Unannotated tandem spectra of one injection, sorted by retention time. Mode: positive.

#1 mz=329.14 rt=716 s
312.178	12
311.080	100
301.159	10
293.097	20
287.191	5
285.217	22
283.121	13

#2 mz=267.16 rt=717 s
250.141	10
249.086	100
239.280	5
231.079	11
223.101	9
221.040	15
209.052	8
206.864	4
203.069	4

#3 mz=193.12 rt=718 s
175.945	9
174.993	100
165.021	24
157.088	10
151.990	9
150.994	51
149.110	7
146.942	31
136.902	41
135.040	10
133.014	16
124.986	5
119.923	4
110.979	8
108.901	75
104.992	5
82.974	26

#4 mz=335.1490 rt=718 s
318.075	8
317.098	100
316.240	6
299.120	13
291.203	4
290.266	5
289.059	15
274.138	8

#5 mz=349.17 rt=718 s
332.076	9
331.046	100
330.200	8
313.098	12
305.153	5
302.997	15
289.120	5
285.231	8
267.065	5

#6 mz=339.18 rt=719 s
322.134	15
321.099	100
311.208	6
303.044	17
295.129	11
294.013	8
293.132	13
285.153	7
279.001	10
277.093	5
275.044	5
251.092	5

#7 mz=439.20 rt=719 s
421.993	27
421.037	100
420.085	10
411.106	5
406.843	6
404.095	5
403.028	17
395.102	9
394.080	11
393.053	9
379.084	10
377.053	10
375.241	6
349.186	5

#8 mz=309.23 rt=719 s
309.227	9
292.027	14
291.025	100
281.108	6
273.035	10
265.022	8
263.962	6
263.066	17
251.069	9
249.089	5
245.014	7
174.933	12
116.887	11

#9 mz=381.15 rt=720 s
381.148	6
371.876	4
363.943	7
362.956	100
345.121	16
336.171	6
335.193	18

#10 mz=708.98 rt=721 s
699.923	14
699.274	19
691.149	64
690.173	100
676.117	9
673.211	29
672.063	21
665.438	11
664.137	25
662.426	6
661.862	4
660.488	4
658.502	6
655.365	6
654.805	6
648.892	5
648.269	8
647.095	15
637.357	5
629.217	8
604.819	7
584.235	7
532.407	5
521.458	7
469.156	4
399.150	5

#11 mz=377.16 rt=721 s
360.209	12
359.037	100
358.121	23
349.212	5
345.126	5
341.156	18
333.148	6
332.139	11
331.154	21
316.211	4
315.112	7
313.268	6
305.257	5
297.136	4

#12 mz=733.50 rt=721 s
716.096	22
715.114	100
697.093	9
690.127	5
689.121	32
680.125	4
679.320	8
672.164	7
671.268	10
669.803	5
669.082	7
653.420	5
580.794	7
466.909	7

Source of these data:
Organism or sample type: Ircinia campana
Instrument: 7T LTQ FT Ultra, Thermo Fisher Scientific
Material: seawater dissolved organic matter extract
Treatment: inhalant reef water
Setting: near-shore hard bottom reef
Method: reverse phase LC, positive ESI, FT-ICR
Title: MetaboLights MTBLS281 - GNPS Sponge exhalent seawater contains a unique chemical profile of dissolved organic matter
